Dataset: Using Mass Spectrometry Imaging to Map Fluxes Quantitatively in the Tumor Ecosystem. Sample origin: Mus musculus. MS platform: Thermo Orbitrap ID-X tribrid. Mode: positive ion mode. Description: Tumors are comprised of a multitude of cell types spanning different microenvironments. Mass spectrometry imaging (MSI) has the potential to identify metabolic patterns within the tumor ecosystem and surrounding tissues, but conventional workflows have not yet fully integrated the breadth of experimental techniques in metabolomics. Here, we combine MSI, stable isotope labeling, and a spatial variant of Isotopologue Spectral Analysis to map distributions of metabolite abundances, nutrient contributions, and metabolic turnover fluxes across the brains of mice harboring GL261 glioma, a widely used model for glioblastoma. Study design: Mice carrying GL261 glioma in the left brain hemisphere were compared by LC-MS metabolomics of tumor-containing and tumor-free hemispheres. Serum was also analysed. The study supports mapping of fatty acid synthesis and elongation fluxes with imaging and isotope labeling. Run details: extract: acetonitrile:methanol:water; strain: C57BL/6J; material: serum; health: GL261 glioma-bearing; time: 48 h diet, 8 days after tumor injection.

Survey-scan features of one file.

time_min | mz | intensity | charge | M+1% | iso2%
13.81 | 274.930 | 8.2e3 | - | - | -
13.81 | 152.948 | 8.1e3 | - | - | -
13.81 | 833.786 | 7.7e3 | - | - | -
13.81 | 753.803 | 7.6e3 | - | - | -
13.81 | 669.820 | 6.8e3 | - | - | -
13.81 | 870.244 | 6.7e3 | - | - | -
13.81 | 226.937 | 6.4e3 | - | - | -
13.81 | 342.897 | 6.2e3 | - | - | -
13.81 | 498.809 | 6.2e3 | - | - | -
13.81 | 129.010 | 6.1e3 | - | - | -
13.81 | 728.775 | 4.7e3 | - | - | -
13.85 | 552.811 | 1.6e5 | 1 | 5 | -
13.85 | 800.812 | 1.5e5 | 1 | 12 | 6
13.85 | 614.811 | 1.5e5 | 1 | 8 | 4
13.85 | 548.865 | 1.4e5 | 1 | 8 | -
13.85 | 738.812 | 1.0e5 | 1 | 11 | -
13.85 | 464.883 | 8.3e4 | - | - | -
13.85 | 526.883 | 7.8e4 | - | - | -
13.85 | 884.795 | 6.9e4 | 1 | 19 | -
13.85 | 314.903 | 6.4e4 | - | - | -
13.85 | 694.848 | 6.2e4 | 1 | 12 | -
13.85 | 778.830 | 5.5e4 | - | - | -
13.85 | 643.839 | 4.3e4 | - | - | -
13.85 | 623.829 | 3.7e4 | - | - | -
13.85 | 769.812 | 3.7e4 | - | - | -
13.85 | 760.794 | 3.5e4 | - | - | -
13.85 | 516.846 | 2.9e4 | - | - | -
13.85 | 539.847 | 2.6e4 | - | - | -
13.85 | 634.820 | 2.3e4 | - | - | -
13.85 | 811.803 | 2.3e4 | - | - | -
13.85 | 497.856 | 2.0e4 | - | - | -
13.85 | 749.803 | 2.0e4 | - | - | -
13.85 | 173.408 | 1.8e4 | - | - | -
13.85 | 864.786 | 1.7e4 | - | - | -
13.85 | 68.728 | 1.6e4 | - | - | -
13.85 | 853.795 | 1.5e4 | - | - | -
13.85 | 590.856 | 1.1e4 | - | - | -
13.85 | 292.876 | 9.9e3 | - | - | -
13.85 | 582.340 | 8.1e3 | - | - | -
13.85 | 804.757 | 8.1e3 | - | - | -
13.85 | 104.008 | 8.1e3 | - | - | -
13.85 | 644.340 | 8.0e3 | - | - | -
13.85 | 666.323 | 7.4e3 | - | - | -
13.85 | 747.831 | 6.3e3 | - | - | -
13.85 | 292.908 | 6.0e3 | - | - | -
13.85 | 95.219 | 4.5e3 | - | - | -
13.88 | 698.793 | 9.7e4 | 1 | 11 | -
13.88 | 822.794 | 7.5e4 | - | - | -
13.88 | 274.901 | 6.5e4 | - | - | -
13.88 | 234.911 | 6.2e4 | - | - | -
13.88 | 636.793 | 5.3e4 | - | - | -
13.88 | 274.903 | 5.1e4 | - | - | -
13.88 | 581.838 | 4.9e4 | - | - | -
13.88 | 685.830 | 4.5e4 | - | - | -
13.88 | 665.821 | 4.2e4 | - | - | -
13.88 | 758.822 | 4.0e4 | - | - | -
13.88 | 601.848 | 3.8e4 | - | - | -
13.88 | 612.838 | 3.5e4 | - | - | -
13.88 | 610.865 | 3.3e4 | - | - | -
13.88 | 168.942 | 3.1e4 | - | - | -
13.88 | 780.803 | 2.8e4 | - | - | -
13.88 | 674.839 | 2.8e4 | - | - | -
13.88 | 466.856 | 2.7e4 | - | - | -
13.88 | 519.838 | 2.4e4 | - | - | -
13.88 | 622.810 | 2.3e4 | - | - | -
13.88 | 274.899 | 2.1e4 | - | - | -
13.88 | 393.864 | 2.0e4 | - | - | -
13.88 | 68.727 | 1.8e4 | - | - | -
13.88 | 706.793 | 1.8e4 | - | - | -
13.88 | 528.856 | 1.7e4 | - | - | -
13.88 | 274.922 | 1.7e4 | - | - | -
13.88 | 842.803 | 1.5e4 | - | - | -
13.88 | 852.776 | 1.5e4 | - | - | -
13.88 | 603.820 | 1.5e4 | - | - | -
13.88 | 380.860 | 1.5e4 | - | - | -
13.88 | 234.907 | 1.4e4 | - | - | -
13.88 | 862.812 | 1.4e4 | - | - | -
13.88 | 655.331 | 1.1e4 | - | - | -
13.88 | 844.776 | 1.1e4 | - | - | -
13.88 | 360.878 | 1.1e4 | - | - | -
13.88 | 168.940 | 1.1e4 | - | - | -
13.88 | 499.828 | 1.0e4 | - | - | -
13.88 | 332.869 | 8.7e3 | - | - | -
13.88 | 662.829 | 8.3e3 | - | - | -
13.88 | 302.905 | 7.7e3 | - | - | -
13.88 | 759.324 | 7.7e3 | - | - | -
13.88 | 675.341 | 6.9e3 | - | - | -
13.88 | 250.949 | 6.5e3 | - | - | -
13.88 | 795.793 | 6.4e3 | - | - | -
13.88 | 870.219 | 4.9e3 | - | - | -
13.88 | 764.794 | 4.8e3 | - | - | -
13.88 | 729.794 | 4.8e3 | - | - | -
13.92 | 128.958 | 4.8e4 | - | - | -
13.92 | 707.812 | 2.8e4 | - | - | -
13.92 | 234.929 | 1.7e4 | - | - | -
13.92 | 274.924 | 1.6e4 | - | - | -
13.92 | 477.847 | 1.4e4 | - | - | -
13.92 | 466.843 | 1.3e4 | - | - | -
13.92 | 99.067 | 1.2e4 | - | - | -
13.92 | 128.937 | 1.2e4 | - | - | -
13.92 | 128.971 | 1.1e4 | - | - | -
13.92 | 234.931 | 1.0e4 | - | - | -
13.92 | 168.953 | 1.0e4 | - | - | -
13.92 | 129.041 | 9.4e3 | - | - | -
13.92 | 607.820 | 7.1e3 | - | - | -
13.92 | 164.930 | 6.4e3 | - | - | -
13.95 | 128.957 | 8.3e4 | - | - | -
13.95 | 324.878 | 1.7e4 | - | - | -
13.95 | 494.864 | 8.8e3 | - | - | -
13.95 | 686.331 | 8.6e3 | - | - | -
13.99 | 302.896 | 3.0e4 | - | - | -
13.99 | 180.964 | 2.1e4 | - | - | -
13.99 | 304.891 | 1.4e4 | - | - | -
13.99 | 186.912 | 1.1e4 | - | - | -
13.99 | 364.871 | 9.5e3 | - | - | -
13.99 | 286.928 | 8.6e3 | - | - | -
13.99 | 226.905 | 8.1e3 | - | - | -
13.99 | 378.879 | 7.1e3 | - | - | -
14.02 | 356.856 | 1.4e5 | - | - | -
14.02 | 396.849 | 5.8e4 | - | - | -
14.02 | 280.914 | 4.2e4 | - | - | -
14.02 | 462.820 | 3.0e4 | - | - | -
14.02 | 440.838 | 2.2e4 | - | - | -
14.02 | 502.839 | 1.4e4 | - | - | -
14.02 | 524.821 | 1.4e4 | - | - | -
14.02 | 140.972 | 1.4e4 | - | - | -
14.02 | 670.804 | 1.1e4 | - | - | -
14.02 | 586.821 | 9.7e3 | - | - | -
14.02 | 608.803 | 8.8e3 | - | - | -
14.02 | 358.854 | 8.4e3 | - | - | -
14.02 | 222.940 | 4.7e3 | - | - | -
14.06 | 224.912 | 2.5e4 | - | - | -
14.06 | 252.890 | 2.0e4 | - | - | -
14.06 | 334.874 | 2.0e4 | - | - | -
14.06 | 292.882 | 1.8e4 | - | - | -
14.06 | 418.856 | 1.5e4 | - | - | -
14.06 | 418.881 | 1.3e4 | - | - | -
14.06 | 440.863 | 1.0e4 | - | - | -
14.06 | 462.845 | 7.5e3 | - | - | -
14.06 | 146.165 | 6.9e3 | - | - | -
14.06 | 258.932 | 6.6e3 | - | - | -
14.06 | 221.939 | 5.8e3 | - | - | -
14.06 | 173.409 | 5.7e3 | - | - | -
14.06 | 129.139 | 3.8e3 | - | - | -
14.06 | 115.096 | 3.3e3 | - | - | -
14.10 | 266.866 | 1.2e5 | - | - | -
14.10 | 258.891 | 1.1e5 | - | - | -
14.10 | 280.873 | 1.0e5 | - | - | -
14.10 | 78.956 | 9.6e4 | - | - | -
14.10 | 306.858 | 8.8e4 | - | - | -
14.10 | 302.855 | 6.1e4 | - | - | -
14.10 | 372.830 | 4.4e4 | - | - | -
14.10 | 84.911 | 3.2e4 | - | - | -
14.10 | 281.948 | 2.8e4 | - | - | -
14.10 | 342.847 | 2.7e4 | - | - | -
14.10 | 299.959 | 1.5e4 | - | - | -
14.10 | 318.870 | 1.2e4 | - | - | -
14.10 | 86.909 | 1.0e4 | - | - | -
14.10 | 260.889 | 6.7e3 | - | - | -
14.10 | 179.035 | 6.5e3 | - | - | -
14.10 | 80.954 | 5.3e3 | - | - | -
14.10 | 112.112 | 4.5e3 | - | - | -
14.13 | 162.900 | 1.1e5 | - | - | -
14.13 | 200.894 | 5.5e4 | - | - | -
14.13 | 318.829 | 3.5e4 | - | - | -
14.13 | 322.832 | 3.4e4 | - | - | -
14.13 | 388.804 | 2.0e4 | - | - | -
14.13 | 358.821 | 1.7e4 | - | - | -
14.13 | 296.888 | 1.5e4 | - | - | -
14.13 | 238.907 | 8.5e3 | - | - | -
14.13 | 298.845 | 8.5e3 | - | - | -
14.13 | 133.076 | 3.5e3 | - | - | -
14.17 | 236.909 | 1.4e5 | - | - | -
14.17 | 282.839 | 6.8e4 | - | - | -
14.17 | 296.847 | 5.7e4 | - | - | -
14.17 | 216.868 | 3.0e4 | - | - | -
14.17 | 338.806 | 2.4e4 | - | - | -
14.17 | 374.795 | 1.5e4 | - | - | -
14.17 | 276.863 | 1.5e4 | - | - | -
14.17 | 284.838 | 1.1e4 | - | - | -
14.17 | 340.804 | 6.6e3 | - | - | -
14.17 | 382.796 | 6.4e3 | - | - | -
14.17 | 165.077 | 4.5e3 | - | - | -
14.17 | 173.117 | 4.0e3 | - | - | -
14.17 | 127.123 | 4.0e3 | - | - | -
14.21 | 274.865 | 9.6e4 | - | - | -
14.21 | 178.873 | 9.5e4 | - | - | -
14.21 | 298.813 | 4.2e4 | - | - | -
14.21 | 334.803 | 3.3e4 | - | - | -
14.21 | 96.928 | 2.6e4 | - | - | -
14.21 | 354.780 | 1.4e4 | - | - | -
14.21 | 300.811 | 1.1e4 | - | - | -
14.21 | 390.769 | 9.6e3 | - | - | -
14.21 | 336.801 | 7.9e3 | - | - | -
14.21 | 409.271 | 7.5e3 | - | - | -
14.25 | 252.883 | 1.4e5 | - | - | -
14.25 | 290.839 | 7.4e4 | - | - | -
14.25 | 250.051 | 5.8e4 | - | - | -
14.25 | 328.795 | 3.1e4 | - | - | -
14.25 | 350.777 | 3.0e4 | - | - | -
